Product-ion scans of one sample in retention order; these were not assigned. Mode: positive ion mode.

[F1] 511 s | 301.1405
# mass/charge | int [%]
301.1435 | 100
240.2326 | 3
245.0785 | 1

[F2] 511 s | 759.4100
# mass/charge | int [%]
401.2090 | 100
701.3588 | 43
184.0731 | 10
245.0940 | 9
241.0619 | 6
661.4394 | 5
371.1968 | 5

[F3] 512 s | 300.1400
# mass/charge | int [%]
282.2641 | 100
283.1853 | 36
239.9948 | 22
246.2747 | 15
264.2768 | 14
286.3084 | 12
168.1191 | 11
253.1385 | 11
259.0457 | 10
265.1723 | 9

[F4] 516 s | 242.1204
# mass/charge | int [%]
224.2409 | 100
182.1507 | 78
168.9786 | 24
183.1079 | 17
200.2024 | 15
97.0595 | 15
114.0968 | 14
128.0757 | 14
206.2204 | 13
169.9564 | 12

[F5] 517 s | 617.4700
# mass/charge | int [%]
339.1860 | 100
337.1810 | 81
599.3605 | 12
335.1728 | 4

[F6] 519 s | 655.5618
# mass/charge | int [%]
301.2115 | 100
375.1833 | 23
328.8340 | 8
104.9921 | 8
301.1419 | 8
377.1968 | 8
573.4141 | 7
637.4089 | 6
373.1657 | 5
322.8176 | 5

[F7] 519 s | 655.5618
# mass/charge | int [%]
301.1758 | 100
375.1950 | 77
573.4940 | 56
637.4607 | 56
597.4124 | 40
373.2606 | 31
377.2865 | 19
638.4623 | 18
570.3629 | 17
599.3608 | 16

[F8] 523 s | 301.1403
# mass/charge | int [%]
301.1436 | 100
240.2323 | 2

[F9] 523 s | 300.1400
# mass/charge | int [%]
282.2195 | 100
264.2331 | 99
283.2149 | 90
167.0727 | 19
152.0601 | 15
165.1578 | 15
281.1103 | 13
126.0848 | 12
136.0379 | 11
243.2273 | 11

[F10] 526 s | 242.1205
# mass/charge | int [%]
224.1836 | 100
181.9861 | 72
200.1253 | 31
225.1291 | 28
153.9376 | 16
183.1849 | 12
208.1034 | 11
168.0837 | 9
199.1549 | 7
223.1024 | 7

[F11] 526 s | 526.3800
# mass/charge | int [%]
184.0734 | 100
185.0770 | 37
186.0779 | 27
526.3835 | 21
508.3676 | 6
104.1069 | 5

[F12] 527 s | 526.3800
# mass/charge | int [%]
508.2918 | 100
184.0099 | 66
185.0185 | 33
186.0173 | 23
509.2162 | 17
327.1434 | 5
490.3009 | 5
506.3548 | 4

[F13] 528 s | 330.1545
# mass/charge | int [%]
207.2467 | 100
186.0395 | 52
313.2266 | 37
268.2574 | 33
312.2526 | 30
269.2835 | 24
272.1772 | 21
258.1515 | 14
270.2136 | 14
256.2596 | 12

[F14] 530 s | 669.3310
# mass/charge | int [%]
369.1830 | 100
613.2695 | 98
557.2073 | 53
669.3321 | 47
313.1203 | 29
181.0264 | 18
283.1097 | 12
245.0942 | 8

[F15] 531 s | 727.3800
# mass/charge | int [%]
669.3514 | 100
667.3231 | 74
642.4092 | 61
709.3387 | 59
653.2529 | 44
641.5839 | 41
629.2250 | 28
608.5538 | 27
691.4261 | 27
357.3823 | 26

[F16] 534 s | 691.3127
# mass/charge | int [%]
184.0021 | 100
674.3445 | 16
673.4419 | 16
327.3109 | 11
631.4564 | 9
413.2769 | 8
672.5300 | 7
606.0590 | 7
571.4941 | 6
635.3289 | 6

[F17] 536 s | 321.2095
# mass/charge | int [%]
303.1363 | 100
109.0995 | 12
304.0936 | 11
123.1246 | 11
279.0828 | 10
151.0794 | 10
193.0956 | 9
285.1457 | 9
275.2144 | 9
261.1703 | 9

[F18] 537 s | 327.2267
# mass/charge | int [%]
309.2581 | 100
251.0150 | 63
267.2214 | 47
285.2398 | 46
197.1246 | 37
253.1206 | 33
239.2477 | 31
133.0319 | 26
291.2659 | 23
308.3255 | 20

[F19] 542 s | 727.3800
# mass/charge | int [%]
669.4610 | 100
710.3928 | 88
709.3105 | 78
327.2134 | 57
668.3715 | 39
623.9123 | 32
667.1598 | 30
184.0135 | 29
547.3422 | 27
683.4355 | 25

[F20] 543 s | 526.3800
# mass/charge | int [%]
184.0734 | 100
104.1069 | 43
185.0771 | 37
526.3774 | 33
186.0779 | 24
105.1102 | 14
508.3669 | 13

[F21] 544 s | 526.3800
# mass/charge | int [%]
508.3598 | 100
507.3839 | 34
184.0568 | 25
185.0434 | 9
186.0147 | 6
506.3737 | 4

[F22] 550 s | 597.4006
# mass/charge | int [%]
219.1744 | 100

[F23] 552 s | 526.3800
# mass/charge | int [%]
184.0733 | 100
104.1068 | 43
185.0770 | 39
526.3771 | 33
186.0777 | 29
105.1102 | 15
508.3666 | 11

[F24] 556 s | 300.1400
# mass/charge | int [%]
282.3248 | 100
283.1848 | 47
265.2228 | 22
226.0559 | 13
264.2318 | 13
235.9866 | 12
254.1551 | 11
240.2152 | 10
112.0418 | 8
269.3210 | 8

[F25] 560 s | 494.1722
# mass/charge | int [%]
476.3714 | 100
477.4291 | 33
475.3604 | 23
434.3145 | 21
458.1982 | 20
485.4756 | 18
435.3282 | 14
436.2786 | 11
445.0305 | 10
448.4622 | 10

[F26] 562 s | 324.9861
# mass/charge | int [%]
307.2078 | 100
289.0664 | 28
306.1830 | 26
267.1018 | 25
265.1513 | 22
123.0423 | 17
279.2155 | 16
293.2223 | 12
193.1273 | 10
234.9187 | 10

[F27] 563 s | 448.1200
# mass/charge | int [%]
344.0155 | 100
362.0266 | 71
343.0157 | 46
149.0449 | 34
361.0261 | 31
342.0186 | 23
360.0300 | 19
151.0416 | 14
150.0439 | 11
327.9844 | 8

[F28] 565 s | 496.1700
# mass/charge | int [%]
478.3371 | 100
479.3597 | 42
184.0068 | 23
436.1276 | 15
283.1352 | 14
477.7288 | 7
341.2690 | 6
458.8948 | 5
426.2681 | 5
451.4988 | 5

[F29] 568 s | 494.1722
# mass/charge | int [%]
476.3564 | 100
475.5291 | 52
477.4952 | 39
434.1914 | 19
459.3484 | 15
485.0237 | 13
295.2188 | 12
453.1394 | 12
406.2349 | 11
433.4471 | 11

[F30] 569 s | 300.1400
# mass/charge | int [%]
283.2501 | 100
282.1224 | 84
168.0799 | 24
244.2914 | 21
242.1735 | 21
265.2603 | 20
102.0395 | 15
202.1634 | 15
124.0187 | 13
203.2465 | 13

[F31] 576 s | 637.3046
# mass/charge | int [%]
581.1335 | 100
393.0042 | 91
525.0889 | 28
336.9376 | 27
469.0219 | 23
412.9393 | 10
449.1592 | 9
363.0444 | 7
619.4423 | 6
306.9964 | 6

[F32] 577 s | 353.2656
# mass/charge | int [%]
335.2564 | 100
230.1867 | 66
317.2006 | 35
123.0934 | 30
108.9968 | 29
191.1420 | 25
295.1889 | 18
265.2551 | 17
193.1794 | 15
151.0449 | 14

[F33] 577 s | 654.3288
# mass/charge | int [%]
598.2234 | 100
542.1610 | 45
597.2197 | 14
541.1576 | 14
637.3062 | 11
409.0634 | 9
329.0974 | 9
410.0667 | 9
330.1007 | 7

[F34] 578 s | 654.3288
# mass/charge | int [%]
637.2747 | 100
598.2181 | 99
597.2814 | 16
542.1996 | 9

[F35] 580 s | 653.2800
# mass/charge | int [%]
597.2201 | 100
653.2822 | 78
541.1574 | 32
369.1829 | 15
329.0972 | 8
409.0636 | 7
447.1698 | 5

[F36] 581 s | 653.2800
# mass/charge | int [%]
597.1304 | 100
369.1151 | 34
541.0798 | 12
447.0664 | 10

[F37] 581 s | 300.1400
# mass/charge | int [%]
282.3245 | 100
283.2525 | 93
259.0506 | 22
226.1309 | 21
264.2718 | 19
254.2263 | 16
230.2268 | 14
239.2620 | 14
176.1092 | 13
199.1903 | 13

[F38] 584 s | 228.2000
# mass/charge | int [%]
193.1118 | 100
211.1438 | 99
175.1293 | 41
210.2083 | 14

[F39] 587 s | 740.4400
# mass/charge | int [%]
184.0734 | 100
369.1825 | 68
447.1697 | 21
309.2793 | 14
549.2802 | 5
653.3304 | 4

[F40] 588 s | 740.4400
# mass/charge | int [%]
653.2539 | 100
369.0862 | 20
652.6292 | 13
740.4319 | 6
447.0939 | 6
183.9630 | 5
723.4968 | 5

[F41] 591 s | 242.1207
# mass/charge | int [%]
224.0950 | 100
225.1738 | 71
182.0223 | 46
207.2553 | 23
223.1404 | 22
196.0124 | 18
206.0789 | 16
179.1262 | 12
200.0866 | 11
213.2075 | 9

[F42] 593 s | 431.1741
# mass/charge | int [%]
375.0287 | 100
160.9685 | 84
224.9445 | 40
318.9834 | 39
335.1014 | 29
164.9971 | 17
178.9448 | 17
342.9830 | 10
413.2259 | 9
311.0269 | 7

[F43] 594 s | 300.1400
# mass/charge | int [%]
283.1882 | 100
282.2591 | 60
265.1746 | 23
93.1037 | 14
240.2511 | 13
258.0901 | 12
201.8658 | 10
242.1930 | 9
135.0797 | 9
239.1162 | 6

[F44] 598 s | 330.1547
# mass/charge | int [%]
207.0522 | 100
186.0148 | 28
313.1362 | 24
312.1458 | 12
269.2508 | 11
272.1510 | 11
268.1859 | 10
165.1398 | 6
207.8676 | 6
145.1219 | 5

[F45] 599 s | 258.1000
# mass/charge | int [%]
241.0971 | 100
240.2337 | 47
198.1150 | 36
199.1769 | 31
189.9408 | 23
217.0062 | 22
216.0337 | 18
223.1039 | 13
185.1985 | 12
187.1562 | 12

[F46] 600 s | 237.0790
# mass/charge | int [%]
219.1771 | 100
104.1138 | 57
172.1460 | 17
218.1747 | 16
177.1605 | 13
179.1063 | 10
135.1184 | 9
159.0603 | 9
147.1179 | 7
191.9727 | 4

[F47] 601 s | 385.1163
# mass/charge | int [%]
163.0605 | 100
281.0513 | 25
181.0712 | 20
299.0618 | 17
149.0449 | 11
237.0795 | 5
297.0460 | 5

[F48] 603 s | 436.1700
# mass/charge | int [%]
239.0757 | 100
237.0793 | 88
238.0797 | 34
163.0602 | 14
165.0571 | 8
387.1147 | 7

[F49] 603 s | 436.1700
# mass/charge | int [%]
387.0591 | 100
418.8627 | 26
239.0550 | 17
237.0536 | 12
386.1991 | 6
238.0462 | 5

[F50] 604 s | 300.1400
# mass/charge | int [%]
283.2051 | 100
256.1639 | 48
282.1497 | 38
258.3163 | 22
226.2336 | 22
139.9091 | 18
291.9211 | 15
207.1673 | 15
156.9277 | 10
173.0428 | 9

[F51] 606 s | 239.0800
# mass/charge | int [%]
221.1561 | 100
133.0177 | 47
179.1336 | 17
193.0684 | 13
176.9911 | 13
165.0587 | 11
181.0894 | 11
143.0417 | 10
123.0568 | 10
211.1277 | 9

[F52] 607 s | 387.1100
# mass/charge | int [%]
163.0605 | 100
165.0571 | 51
283.0484 | 28
181.0714 | 19
301.0591 | 18
164.0602 | 13
149.0451 | 10
183.0677 | 9
387.1150 | 8
281.0509 | 7

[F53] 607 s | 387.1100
# mass/charge | int [%]
162.9786 | 100
165.0011 | 72
164.0142 | 33
283.1255 | 8
181.0677 | 7

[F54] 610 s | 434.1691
# mass/charge | int [%]
385.0490 | 100
237.0452 | 34
416.9858 | 23

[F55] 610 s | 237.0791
# mass/charge | int [%]
219.1364 | 100
140.0436 | 11
193.1576 | 10
159.9341 | 8
149.1442 | 6
219.7678 | 6
160.9777 | 4

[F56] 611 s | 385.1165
# mass/charge | int [%]
163.0606 | 100
281.0514 | 23
299.0620 | 19
181.0713 | 19
149.0450 | 11
237.0795 | 5
297.0462 | 5

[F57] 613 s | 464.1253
# mass/charge | int [%]
109.1008 | 100
226.1276 | 77
216.0732 | 75
151.1480 | 72
193.1793 | 72
249.7262 | 70
263.0493 | 66
240.1944 | 65
399.4036 | 65
377.1805 | 64

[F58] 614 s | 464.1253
# mass/charge | int [%]
446.4464 | 100
445.4977 | 88
447.2608 | 45
428.4819 | 17
239.2338 | 13
427.4017 | 11
420.3928 | 10
404.2764 | 10
429.3574 | 8
123.0181 | 8

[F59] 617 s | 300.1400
# mass/charge | int [%]
283.2879 | 100
282.2355 | 78
240.0621 | 23
241.1282 | 21
191.2083 | 18
163.2011 | 14
167.9403 | 13
200.0720 | 13
213.1227 | 13
245.0864 | 13

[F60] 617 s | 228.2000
# mass/charge | int [%]
211.1373 | 100
193.1117 | 94
175.0958 | 38
210.1599 | 15

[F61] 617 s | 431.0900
# mass/charge | int [%]
343.0155 | 100
361.0263 | 77
149.0449 | 33
341.0175 | 18
342.0182 | 16
360.0291 | 13
359.0291 | 13
151.0416 | 11
431.0867 | 10
147.0656 | 10

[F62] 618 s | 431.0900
# mass/charge | int [%]
343.0207 | 100
341.0331 | 20
342.0675 | 18
361.1197 | 13
415.1201 | 7
360.4042 | 5
311.3120 | 5

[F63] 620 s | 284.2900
# mass/charge | int [%]
266.1991 | 100
242.2251 | 24
267.2271 | 15
248.1837 | 14
210.2083 | 14
224.1816 | 13
249.3105 | 13
238.2317 | 9
123.0312 | 7
244.0814 | 6

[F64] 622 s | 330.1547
# mass/charge | int [%]
207.0435 | 100
185.9067 | 32
268.1642 | 28
313.0598 | 27
312.1759 | 18
144.9579 | 12
311.1987 | 9
269.2574 | 9
270.1256 | 8
258.1374 | 8

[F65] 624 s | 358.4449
# mass/charge | int [%]
340.3507 | 100
269.8783 | 74
226.2101 | 53
348.6794 | 48
278.2361 | 44
350.0886 | 38
313.1576 | 32
316.1219 | 27
325.1037 | 26
314.3359 | 26

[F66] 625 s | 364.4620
# mass/charge | int [%]
346.2365 | 100
347.2442 | 73
323.8960 | 20
307.2290 | 19
276.0885 | 17
329.2782 | 16
277.1343 | 14
320.3698 | 14
286.2476 | 12
326.3858 | 10

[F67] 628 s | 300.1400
# mass/charge | int [%]
283.2085 | 100
282.1530 | 36
240.2233 | 25
266.1015 | 24
205.1199 | 18
258.2683 | 17
97.0239 | 12
253.8818 | 10
97.9947 | 10
242.0807 | 10

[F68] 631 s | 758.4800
# mass/charge | int [%]
184.0735 | 100
575.4285 | 51
699.4207 | 41
281.0511 | 20
699.9172 | 19
341.0175 | 12
415.0374 | 12
355.0702 | 10
299.0616 | 8
149.0451 | 8

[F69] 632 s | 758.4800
# mass/charge | int [%]
699.2100 | 100
699.9663 | 41
740.7749 | 28
701.0237 | 22
503.1423 | 20
281.1157 | 13
184.0959 | 13
673.2248 | 9
741.6846 | 7
739.5290 | 6

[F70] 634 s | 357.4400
# mass/charge | int [%]
357.4396 | 100
316.8584 | 14
326.8540 | 8
267.9684 | 6
227.9256 | 2
209.0789 | 2
237.9212 | 1
287.0079 | 1
298.8454 | 1
268.9972 | 1

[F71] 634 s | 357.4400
# mass/charge | int [%]
339.2131 | 100
265.1840 | 86
209.0475 | 69
269.0796 | 59
283.0887 | 49
137.0301 | 36
340.2568 | 33
295.0049 | 22
321.3974 | 18
225.1469 | 17

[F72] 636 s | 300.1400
# mass/charge | int [%]
283.2230 | 100
282.1551 | 49
211.1660 | 29
226.2125 | 27
239.9326 | 25
265.2041 | 20
168.0534 | 13
242.1618 | 13
196.9715 | 10
235.2375 | 9

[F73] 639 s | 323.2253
# mass/charge | int [%]
305.1209 | 100
263.1041 | 42
262.1276 | 20
287.1747 | 19
235.0514 | 16
179.0649 | 14
122.9796 | 13
193.0667 | 13
306.1602 | 12
208.9700 | 11

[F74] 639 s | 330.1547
# mass/charge | int [%]
330.1558 | 100
186.0584 | 11
145.1046 | 7
258.0980 | 1

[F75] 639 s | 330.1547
# mass/charge | int [%]
207.0778 | 100
185.9863 | 42
313.1898 | 23
312.1987 | 15
311.2867 | 14
270.2376 | 13
269.2419 | 13
145.1232 | 13
255.2401 | 12
258.0452 | 8

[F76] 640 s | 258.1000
# mass/charge | int [%]
241.2783 | 100
240.2596 | 65
239.2305 | 20
200.1652 | 20
117.0717 | 12
185.7736 | 10
195.2126 | 9
230.0934 | 9
198.1142 | 8
216.1628 | 8

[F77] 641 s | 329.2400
# mass/charge | int [%]
255.1164 | 100
311.1389 | 83
268.1492 | 74
253.0369 | 53
186.0197 | 41
197.0429 | 40
269.1948 | 31
183.0332 | 29
251.0432 | 28
312.2652 | 27

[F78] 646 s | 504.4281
# mass/charge | int [%]
446.3080 | 100
487.3102 | 21
486.2174 | 20
329.2186 | 11
444.2177 | 10
488.9384 | 7
468.2330 | 7
469.2406 | 6
416.2636 | 4
445.3130 | 4

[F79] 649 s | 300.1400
# mass/charge | int [%]
282.2171 | 100
283.0667 | 60
300.1420 | 34
168.0532 | 34
182.0692 | 25
291.1540 | 18
154.1197 | 17
245.0920 | 16
113.0517 | 15
223.9383 | 14

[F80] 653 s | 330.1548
# mass/charge | int [%]
207.0668 | 100
312.2487 | 50
185.9727 | 46
313.1577 | 33
268.2584 | 31
311.2381 | 16
272.2709 | 12
271.2744 | 8
254.0472 | 7
269.2656 | 5

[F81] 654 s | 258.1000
# mass/charge | int [%]
241.0440 | 100
240.0636 | 41
199.0174 | 16
212.1454 | 14
168.0429 | 10
239.0891 | 9
215.9998 | 5
213.0575 | 5
223.0863 | 5
171.1630 | 4

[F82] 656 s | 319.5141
# mass/charge | int [%]
95.0625 | 100
127.1381 | 53
302.2723 | 37
301.2689 | 35
191.2123 | 28
278.8270 | 21
159.1416 | 21
90.0105 | 19
143.0368 | 19
207.2203 | 18

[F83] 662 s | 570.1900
# mass/charge | int [%]
521.0286 | 100
477.2970 | 52
478.2881 | 33
373.0140 | 21
371.0238 | 11
476.3713 | 8
520.1643 | 8
553.4055 | 7
551.3718 | 7
372.0603 | 6

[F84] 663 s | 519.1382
# mass/charge | int [%]
281.0515 | 100
299.0620 | 69
149.0449 | 62
415.0363 | 27
344.9783 | 23
326.9657 | 23
147.0651 | 17
341.0173 | 15
221.0845 | 13
359.0276 | 9

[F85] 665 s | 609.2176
# mass/charge | int [%]
591.3867 | 100
592.2756 | 55
590.4971 | 49
549.3286 | 49
479.2141 | 37
351.1445 | 26
573.2018 | 24
521.3345 | 23
493.3440 | 19
524.0189 | 19

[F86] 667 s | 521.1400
# mass/charge | int [%]
505.0599 | 100
283.0675 | 26
281.0502 | 23
282.0901 | 12
503.4635 | 7
301.1472 | 5
299.1467 | 4
417.0091 | 4

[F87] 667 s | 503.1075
# mass/charge | int [%]
149.0450 | 100
281.0515 | 87
299.0621 | 62
415.0374 | 53
344.9769 | 37
147.0658 | 27
221.0847 | 25
326.9662 | 25
341.0182 | 21
359.0286 | 16

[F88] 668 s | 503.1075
# mass/charge | int [%]
281.0449 | 100
415.0039 | 36
299.0119 | 18
221.0753 | 13
341.0221 | 12

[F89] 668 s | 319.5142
# mass/charge | int [%]
301.1734 | 100
190.9906 | 46
302.2730 | 44
277.0829 | 39
261.2352 | 37
278.9302 | 30
95.1157 | 20
296.7754 | 19
255.2697 | 18
303.1425 | 18

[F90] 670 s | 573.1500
# mass/charge | int [%]
573.1480 | 100
554.3500 | 1

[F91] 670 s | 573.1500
# mass/charge | int [%]
524.0156 | 100
555.4158 | 73
563.7633 | 46
515.0711 | 23
295.1974 | 21
375.1096 | 21
554.3538 | 18
556.2535 | 17
513.2565 | 15
537.2659 | 15

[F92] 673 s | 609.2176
# mass/charge | int [%]
591.4744 | 100
592.4196 | 65
549.2482 | 52
590.8009 | 41
524.2321 | 24
535.3341 | 17
533.3783 | 17
553.3019 | 16
551.3847 | 16
479.4183 | 15

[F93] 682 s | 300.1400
# mass/charge | int [%]
282.1458 | 100
283.2625 | 57
240.9454 | 29
239.9610 | 28
241.9791 | 25
124.0513 | 25
182.0201 | 19
254.1581 | 17
255.2934 | 11
199.7965 | 9

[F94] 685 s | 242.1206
# mass/charge | int [%]
224.1435 | 100
182.0853 | 47
225.1472 | 38
200.1822 | 22
181.1864 | 17
141.9803 | 15
199.2292 | 13
151.1220 | 13
189.0143 | 13
124.0869 | 12

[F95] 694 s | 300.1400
# mass/charge | int [%]
282.1415 | 100
283.2267 | 58
139.1329 | 44
258.2614 | 23
245.2506 | 20
202.1686 | 18
223.9867 | 17
218.1696 | 15
271.9986 | 14
199.0459 | 12

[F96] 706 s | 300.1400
# mass/charge | int [%]
282.3464 | 100
283.1762 | 73
252.2667 | 51
264.2091 | 35
217.0076 | 33
198.1237 | 28
209.9185 | 26
214.9334 | 25
191.0247 | 21
184.1199 | 20

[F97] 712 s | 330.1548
# mass/charge | int [%]
207.0757 | 100
268.3080 | 32
313.1574 | 29
185.9475 | 29
272.2367 | 20
312.3043 | 16
258.1479 | 13
254.2830 | 10
269.2735 | 9
270.2098 | 9

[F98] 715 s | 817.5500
# mass/charge | int [%]
576.1777 | 100
632.1802 | 80
688.1874 | 12
219.1097 | 9

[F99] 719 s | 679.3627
# mass/charge | int [%]
621.1847 | 100
661.4610 | 40
662.4269 | 30
619.4493 | 15
622.1336 | 7
663.4368 | 6
660.5790 | 6
623.4669 | 6
642.9678 | 6
643.6927 | 5

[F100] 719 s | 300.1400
# mass/charge | int [%]
283.1328 | 100
240.1296 | 98
282.2117 | 83
254.1205 | 29
224.0911 | 26
276.8103 | 23
265.1917 | 21
252.0546 | 20
258.0886 | 19
241.2095 | 14

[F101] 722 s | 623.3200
# mass/charge | int [%]
623.3176 | 100
434.1576 | 44
433.1547 | 28
435.1600 | 11
147.1170 | 6
244.9977 | 6
377.0918 | 5
378.0950 | 5
148.1203 | 3
566.2521 | 2

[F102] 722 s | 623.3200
# mass/charge | int [%]
434.1244 | 100
433.1269 | 66
567.2133 | 59
566.2100 | 44
511.1392 | 27
510.1519 | 27
435.1294 | 19
377.0822 | 11
378.1330 | 11
454.0919 | 10

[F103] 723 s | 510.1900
# mass/charge | int [%]
237.0795 | 100
239.0759 | 77
223.0520 | 47
238.0801 | 35
510.1884 | 28
453.1235 | 24
454.1257 | 20
224.0552 | 16
279.1151 | 10
241.0624 | 6

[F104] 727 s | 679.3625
# mass/charge | int [%]
662.4980 | 100
623.2817 | 63
183.9678 | 43
249.1660 | 43
574.6467 | 40
643.2122 | 37
607.2653 | 32
660.5345 | 24
513.7443 | 16
593.8611 | 16

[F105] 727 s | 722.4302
# mass/charge | int [%]
705.5850 | 100
704.6547 | 34
659.4130 | 32
660.2513 | 27
471.2060 | 25
637.3820 | 19
663.4507 | 19
586.7946 | 18
654.3542 | 18
602.4828 | 18

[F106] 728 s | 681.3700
# mass/charge | int [%]
622.3469 | 100
621.1860 | 42
663.5761 | 18
500.3618 | 10
553.9065 | 8
596.3444 | 8
623.1302 | 8
546.5927 | 7
520.2687 | 7
421.4978 | 6

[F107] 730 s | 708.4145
# mass/charge | int [%]
621.2321 | 100
622.2164 | 30
648.7724 | 21
590.4153 | 20
664.6839 | 16
623.4091 | 16
595.0084 | 7
271.1113 | 6
559.6622 | 6
692.0634 | 6

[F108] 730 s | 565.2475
# mass/charge | int [%]
509.1451 | 100
335.1158 | 17
271.1750 | 11
453.1904 | 7
279.1522 | 6

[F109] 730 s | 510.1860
# mass/charge | int [%]
237.0797 | 100
239.0761 | 73
238.0800 | 34
223.0524 | 10
510.1903 | 9
454.1252 | 6
224.0556 | 6

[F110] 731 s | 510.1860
# mass/charge | int [%]
461.0529 | 100
237.0726 | 20
239.1044 | 15
454.1866 | 10
238.0965 | 8
453.1072 | 4

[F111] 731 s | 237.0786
# mass/charge | int [%]
219.1823 | 100
105.0171 | 17
179.1455 | 12
223.0970 | 11
111.0051 | 9
104.0775 | 8
195.1003 | 6
165.1325 | 6
148.9928 | 5

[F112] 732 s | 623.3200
# mass/charge | int [%]
623.3180 | 100
434.1577 | 35
433.1549 | 22
435.1600 | 11
244.9975 | 5
147.1172 | 4
378.0946 | 3
377.0919 | 3
148.1200 | 2
295.1085 | 2

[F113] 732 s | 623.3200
# mass/charge | int [%]
567.1916 | 100
511.1541 | 36
566.2410 | 32
434.1207 | 26
510.1623 | 23
433.1105 | 15
336.1512 | 11
337.1293 | 9
272.1781 | 9
271.1986 | 8

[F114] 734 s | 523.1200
# mass/charge | int [%]
505.1151 | 100
283.0134 | 80
281.0405 | 69
299.0894 | 68
223.0388 | 54
301.0407 | 36
225.0716 | 34
297.1087 | 25
298.2130 | 18
282.0738 | 14

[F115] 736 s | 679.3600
# mass/charge | int [%]
661.5689 | 100
662.4869 | 51
621.3068 | 40
623.4276 | 31
619.4658 | 23
560.4946 | 21
655.8373 | 21
250.9661 | 18
491.3784 | 17
359.1802 | 15

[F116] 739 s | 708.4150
# mass/charge | int [%]
623.3083 | 100
621.4429 | 94
690.2112 | 75
691.3727 | 41
644.8659 | 38
650.6266 | 37
648.4392 | 27
647.5541 | 26
664.3896 | 25
673.5768 | 23

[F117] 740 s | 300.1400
# mass/charge | int [%]
282.2832 | 100
283.1759 | 83
240.0069 | 24
257.8829 | 24
244.2279 | 20
223.0467 | 18
112.0208 | 18
254.1863 | 15
208.9787 | 14
114.0888 | 13

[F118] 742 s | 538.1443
# mass/charge | int [%]
104.1069 | 100
477.2745 | 53
167.9800 | 27
183.9267 | 16
149.0442 | 16
281.0530 | 16
417.0410 | 16
347.6959 | 15
388.9184 | 14
214.2307 | 14

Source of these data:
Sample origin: Homo sapiens
MS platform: LTQ Velos ETD
Study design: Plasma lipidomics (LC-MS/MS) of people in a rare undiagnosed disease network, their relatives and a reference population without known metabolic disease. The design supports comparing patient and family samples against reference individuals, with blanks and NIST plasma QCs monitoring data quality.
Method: LC-MS/MS lipidomics positive mode
Material: blood plasma
Clinical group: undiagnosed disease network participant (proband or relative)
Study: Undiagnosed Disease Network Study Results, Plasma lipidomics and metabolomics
